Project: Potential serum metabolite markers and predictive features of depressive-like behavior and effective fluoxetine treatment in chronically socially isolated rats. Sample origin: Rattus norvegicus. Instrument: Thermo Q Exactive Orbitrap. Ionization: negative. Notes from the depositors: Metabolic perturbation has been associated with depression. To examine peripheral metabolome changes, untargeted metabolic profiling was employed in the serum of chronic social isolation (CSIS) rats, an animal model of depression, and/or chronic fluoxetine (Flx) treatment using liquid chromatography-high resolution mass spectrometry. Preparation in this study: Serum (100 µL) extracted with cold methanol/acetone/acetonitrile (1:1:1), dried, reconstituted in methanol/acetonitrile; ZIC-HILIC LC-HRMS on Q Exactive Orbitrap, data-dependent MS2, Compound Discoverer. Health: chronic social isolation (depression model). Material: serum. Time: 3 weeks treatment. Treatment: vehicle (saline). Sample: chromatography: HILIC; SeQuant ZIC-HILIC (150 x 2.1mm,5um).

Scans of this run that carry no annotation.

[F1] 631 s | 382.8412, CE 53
strong (>30%): 367.9349 283.8052 280.1716 189.0279 128.9619 127.9987 91.9741 78.0946 70.9190
medium (5-30%): 51.0750

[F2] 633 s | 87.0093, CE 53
strong (>30%): 87.0094
medium (5-30%): 83.8945 76.0271 72.9934 59.0137

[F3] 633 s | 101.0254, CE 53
strong (>30%): 101.0253 91.9721 73.0297 71.0141 59.0138 55.0187

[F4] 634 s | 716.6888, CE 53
strong (>30%): 548.7667 464.8043 380.8440 128.9607
medium (5-30%): 328.3989 289.9995 261.7129 228.8302 91.9758 84.0571

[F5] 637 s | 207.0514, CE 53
strong (>30%): 91.9732
medium (5-30%): 205.3991 183.5467 149.8061 146.2940 132.5548 125.0670 95.2791 54.7297 53.8634

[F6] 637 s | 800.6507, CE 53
strong (>30%): 548.7647 128.9610
medium (5-30%): 611.0068 464.8046 244.7322 163.8134 156.8036 91.9770 91.9708 57.0717

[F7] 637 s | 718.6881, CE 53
strong (>30%): 380.8422 128.9604 91.9760
medium (5-30%): 550.7678 466.8083 464.8037 382.8442 299.2922 263.1611 191.8543

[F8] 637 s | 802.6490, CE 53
strong (>30%): 128.9606
medium (5-30%): 777.7184 710.6301 634.7307 466.8045 273.0417

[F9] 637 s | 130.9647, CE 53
strong (>30%): 91.9761 85.0664 85.0301

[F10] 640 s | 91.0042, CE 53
strong (>30%): 68.5643 66.0362 60.6822 59.6069 59.3475 59.1376 58.4258 55.1232

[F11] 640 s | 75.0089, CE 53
strong (>30%): 75.0089
weak (<5%): 67.3918 66.7177 65.6801 65.3056 60.0717 55.9104

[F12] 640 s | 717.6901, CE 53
strong (>30%): 252.1989 128.9609 91.9722 86.9677

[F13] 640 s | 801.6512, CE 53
strong (>30%): 728.2939 568.3608 128.9607 91.9778 91.9729
medium (5-30%): 776.8179 467.2147 387.3812 201.1452 130.1090

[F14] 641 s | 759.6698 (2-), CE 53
strong (>30%): 278.8278 233.9353 169.8788

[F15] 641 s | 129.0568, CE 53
strong (>30%): 124.9885 124.2189 123.2809 121.3590 56.7480 56.3678 53.1426

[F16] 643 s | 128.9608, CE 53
strong (>30%): 104.1322 96.8834 73.0695 61.9357

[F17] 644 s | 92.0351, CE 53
strong (>30%): 92.0353
medium (5-30%): 66.3571 57.7310 54.0145

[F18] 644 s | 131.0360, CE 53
strong (>30%): 85.0664 85.0299 55.5550

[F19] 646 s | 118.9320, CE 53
strong (>30%): 59.0136
medium (5-30%): 111.1957 91.9766 79.1055 66.2640 63.8809

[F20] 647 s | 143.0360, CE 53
strong (>30%): 127.0465 98.6499 81.9063 81.4619 68.7308 54.3321 52.4243

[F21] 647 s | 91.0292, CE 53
strong (>30%): 91.0296
medium (5-30%): 58.0049

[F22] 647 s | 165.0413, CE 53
strong (>30%): 119.0509 73.4483 60.5922 57.2038

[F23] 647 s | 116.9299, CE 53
strong (>30%): 91.9042 83.1021 73.0298 63.8855 51.9441

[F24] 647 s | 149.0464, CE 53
strong (>30%): 83.4031 77.0329 73.2220 71.0140 55.2741 50.5289

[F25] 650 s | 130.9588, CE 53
strong (>30%): 85.0664 85.0301
medium (5-30%): 92.0353

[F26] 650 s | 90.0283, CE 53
strong (>30%): 90.0285
weak (<5%): 79.4511 76.3452 75.8326 72.9943 51.5669

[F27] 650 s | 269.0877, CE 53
strong (>30%): 89.0249
medium (5-30%): 117.9264 99.8939 83.0652

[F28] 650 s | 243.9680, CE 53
strong (>30%): 185.1322 86.7023 84.7131 84.0753 68.1546

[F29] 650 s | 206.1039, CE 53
strong (>30%): 193.9481 166.7728 155.6488 92.9169 76.1935 73.8603 73.7801 73.1868 72.7509 57.2247

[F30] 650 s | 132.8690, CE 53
strong (>30%): 132.8690
medium (5-30%): 112.0960 91.9761 71.5044
weak (<5%): 63.1224 52.2866

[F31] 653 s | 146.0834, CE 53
strong (>30%): 59.0137
medium (5-30%): 146.0836 126.8709 110.0007 91.9749 61.9374

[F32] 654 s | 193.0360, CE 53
strong (>30%): 151.6747 90.9438 89.1139 87.0091 83.3255 69.6362 57.4144

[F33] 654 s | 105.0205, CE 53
strong (>30%): 105.0206 91.9734
medium (5-30%): 81.8996 64.0084

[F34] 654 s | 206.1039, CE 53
strong (>30%): 175.2261 161.0466 91.9741 59.0136 58.0292

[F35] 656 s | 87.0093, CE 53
strong (>30%): 87.0093
medium (5-30%): 77.7479 72.0888 63.8884 54.7412 50.5913

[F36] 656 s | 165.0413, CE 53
strong (>30%): 124.0087 79.9577
weak (<5%): 149.0037 80.9656

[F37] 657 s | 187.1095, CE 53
strong (>30%): 187.1095 145.0993
medium (5-30%): 175.9156 115.0216 68.9464 63.0650 53.9115

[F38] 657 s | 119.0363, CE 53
strong (>30%): 59.0137
medium (5-30%): 91.9758 72.9928 53.0644

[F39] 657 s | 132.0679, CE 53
strong (>30%): 132.0678 112.0423 94.9028 66.0063

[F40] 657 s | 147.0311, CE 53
strong (>30%): 147.0322 141.8822 138.8634 102.9496 87.0092 85.0298 76.9550 60.0170 59.0135

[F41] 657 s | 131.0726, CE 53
strong (>30%): 131.0728 85.0664 85.0299
medium (5-30%): 54.9988

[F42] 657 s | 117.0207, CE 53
strong (>30%): 99.9269 73.0298 71.0505

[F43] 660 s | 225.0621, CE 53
strong (>30%): 91.9739
medium (5-30%): 89.0638 81.1690 67.9622 50.1232

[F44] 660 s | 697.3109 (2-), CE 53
strong (>30%): 697.3145 204.6158
medium (5-30%): 884.8502 749.5732 737.8553 226.2655 131.5214 130.8801 108.8102

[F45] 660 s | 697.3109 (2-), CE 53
strong (>30%): 697.3067
medium (5-30%): 1292.7034 1147.7101 517.8929 466.7632 388.8151 328.0041 227.6509 98.5198 96.4214

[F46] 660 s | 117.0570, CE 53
strong (>30%): 117.0575 73.0296 71.0504
medium (5-30%): 67.9428

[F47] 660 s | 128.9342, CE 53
strong (>30%): 121.6500 100.2945 79.2336 77.2012 76.6258 75.6988 64.5627 61.7507

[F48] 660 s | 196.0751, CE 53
strong (>30%): 144.4075 141.3089 81.9817 73.0753 57.6757 56.6874

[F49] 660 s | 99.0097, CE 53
strong (>30%): 95.4125 80.7114 71.0138

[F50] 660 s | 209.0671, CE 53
strong (>30%): 103.1074 91.9767 62.0074 58.0669 56.0494

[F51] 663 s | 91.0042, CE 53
strong (>30%): 67.6219 60.2879

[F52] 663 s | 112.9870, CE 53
strong (>30%): 85.0300 68.9958 57.0343
medium (5-30%): 55.0186

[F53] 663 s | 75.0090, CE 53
strong (>30%): 75.0090
weak (<5%): 72.9934

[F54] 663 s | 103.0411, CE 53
strong (>30%): 103.0413 73.0295 59.0135 57.0345

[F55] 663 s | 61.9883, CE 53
strong (>30%): 61.9882

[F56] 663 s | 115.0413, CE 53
strong (>30%): 111.8715 59.2048

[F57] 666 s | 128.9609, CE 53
strong (>30%): 124.4129 104.9099 78.4231 64.0710 62.2963 56.8058

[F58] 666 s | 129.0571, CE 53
strong (>30%): 91.4218 88.2630 73.1252 56.6056 51.0110

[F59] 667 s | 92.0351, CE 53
strong (>30%): 92.0351
medium (5-30%): 85.8118 56.8578

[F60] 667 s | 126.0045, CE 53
strong (>30%): 126.0046 81.9536

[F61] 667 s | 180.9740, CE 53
strong (>30%): 112.9871 57.9757
medium (5-30%): 108.4480 69.2925 60.5571 60.5099 55.7425 52.4646 51.2583

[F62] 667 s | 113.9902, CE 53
strong (>30%): 82.7814 63.1820 58.9497

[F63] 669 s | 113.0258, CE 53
strong (>30%): 85.0301 84.9912
medium (5-30%): 110.8349 100.6166 93.3693 66.7688 66.4883 65.7710 61.5801 59.3517

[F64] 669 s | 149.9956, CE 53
strong (>30%): 91.9732 72.5848 63.3103 57.1218 52.3586

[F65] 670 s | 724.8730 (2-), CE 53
strong (>30%): 588.8982 452.9228 112.9872
medium (5-30%): 656.8856 520.9104 384.9351 316.9472 180.9739
weak (<5%): 724.8731 248.9604

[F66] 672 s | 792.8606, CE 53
strong (>30%): 112.9872
medium (5-30%): 656.8852 588.8956 520.9103
weak (<5%): 452.9209 384.9336 180.9744

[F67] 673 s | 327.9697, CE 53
strong (>30%): 124.0087 79.9578
medium (5-30%): 191.9958
weak (<5%): 91.9762

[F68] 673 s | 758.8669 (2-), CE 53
strong (>30%): 112.9869
medium (5-30%): 996.8199 860.8480 792.8627 724.8746 656.8897 520.9102 452.9232 248.9606 180.9734

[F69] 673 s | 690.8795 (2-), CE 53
strong (>30%): 112.9871
medium (5-30%): 792.8608 724.8713 588.8987 520.9085 452.9205 384.9354 316.9474 248.9612 180.9745

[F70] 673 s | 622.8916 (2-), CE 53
strong (>30%): 805.5355 344.1334 197.6185 147.8578 108.4312 100.1269

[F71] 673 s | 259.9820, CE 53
strong (>30%): 124.0087 79.9577
medium (5-30%): 227.1286 211.1757 191.9975 98.0865

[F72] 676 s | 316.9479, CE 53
strong (>30%): 113.9905 112.9871 91.9768 91.9720
medium (5-30%): 59.0532

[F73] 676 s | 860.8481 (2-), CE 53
strong (>30%): 792.8599 724.8739 656.8864 588.8984
medium (5-30%): 860.8451 520.9103 452.9240 316.9482 248.9605 180.9742

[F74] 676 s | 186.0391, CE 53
strong (>30%): 118.0524 74.0249 72.0092

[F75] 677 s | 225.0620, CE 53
strong (>30%): 175.0661 154.1080 118.9653 89.0249

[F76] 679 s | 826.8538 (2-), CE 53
strong (>30%): 1200.7877 1132.7963 1064.8202 996.8264 928.8426 792.8627 588.8992 452.9238 248.9602 180.9740

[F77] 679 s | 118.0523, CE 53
strong (>30%): 118.0525 74.0250 72.0093

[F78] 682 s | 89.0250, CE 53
strong (>30%): 89.0251
weak (<5%): 87.0096 71.0139

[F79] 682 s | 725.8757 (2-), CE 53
strong (>30%): 112.9871
medium (5-30%): 657.8864 589.9033 588.8978 521.9120 453.9278 452.9241 248.9606 180.9741 113.9907

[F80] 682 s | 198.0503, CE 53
strong (>30%): 88.0410
medium (5-30%): 130.0636
weak (<5%): 112.0529

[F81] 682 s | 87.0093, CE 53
strong (>30%): 87.0095
medium (5-30%): 77.0202 59.0138 51.8939

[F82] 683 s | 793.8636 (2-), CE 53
strong (>30%): 657.8868 112.9871
medium (5-30%): 725.8787 656.8868 589.9027 521.9165 520.9118 316.9483 180.9736 113.9898

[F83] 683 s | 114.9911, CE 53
strong (>30%): 91.9779 91.9725 89.8921 79.7108 59.4222

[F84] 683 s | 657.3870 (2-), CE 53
strong (>30%): 520.9101 112.9871
medium (5-30%): 588.8985 452.9230 384.9358 316.9476 248.9605
weak (<5%): 180.9737

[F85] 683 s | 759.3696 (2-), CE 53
strong (>30%): 112.9871
medium (5-30%): 928.8345 860.8486 792.8703 724.8730 656.8832 588.8959 520.9106 248.9604 180.9738

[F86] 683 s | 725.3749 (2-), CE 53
strong (>30%): 588.8981 112.9871
medium (5-30%): 656.8865 520.9102 452.9230 384.9365 316.9475 180.9737
weak (<5%): 248.9604

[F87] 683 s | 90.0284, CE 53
strong (>30%): 90.0285
medium (5-30%): 85.6177 72.5496 64.3312 51.3997
weak (<5%): 61.8686

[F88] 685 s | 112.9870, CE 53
strong (>30%): 105.9887 86.0067 84.9911

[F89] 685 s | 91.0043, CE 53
strong (>30%): 89.3879 74.6828 72.9240 63.0707

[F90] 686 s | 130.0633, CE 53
strong (>30%): 88.0410
medium (5-30%): 61.9882
weak (<5%): 91.9769 91.9716

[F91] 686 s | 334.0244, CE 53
strong (>30%): 88.0410
medium (5-30%): 198.0502 130.0635 112.9873 91.9770 91.9723 74.9211
weak (<5%): 197.8666 175.8923 86.9773

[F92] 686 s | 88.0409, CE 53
strong (>30%): 88.0411
weak (<5%): 67.4547 58.8567 52.3054 51.6054

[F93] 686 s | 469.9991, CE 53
strong (>30%): 88.0410
medium (5-30%): 402.0120 334.0254 248.9617 156.0290 130.0633 112.9871 91.9736
weak (<5%): 205.0179 141.9992

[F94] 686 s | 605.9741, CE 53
strong (>30%): 112.9871 88.0411
medium (5-30%): 571.5969 470.0027 384.9358 347.7135 316.9458 248.9599 130.0634 91.9765

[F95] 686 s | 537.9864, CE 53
strong (>30%): 316.9472 112.9869 88.0410
medium (5-30%): 402.0118 334.0218 284.0671 145.1136 130.0636 125.8961 112.0535

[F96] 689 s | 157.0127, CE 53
strong (>30%): 89.0251

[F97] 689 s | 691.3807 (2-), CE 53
strong (>30%): 112.9870
medium (5-30%): 928.8387 792.8578 724.8733 656.8865 588.8962 520.9096 452.9235 316.9481 180.9739

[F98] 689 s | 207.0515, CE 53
strong (>30%): 91.9753
medium (5-30%): 118.3747 115.6366 101.3760 95.7422 92.5963 71.7840 57.9981

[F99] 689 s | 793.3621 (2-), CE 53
strong (>30%): 656.8860 520.9106 112.9871
medium (5-30%): 724.8728 588.8985 452.9230 384.9352 316.9471 248.9605 180.9742

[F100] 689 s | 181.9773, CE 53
strong (>30%): 173.4419 121.4973 97.6367 91.9743 63.1215 53.6325
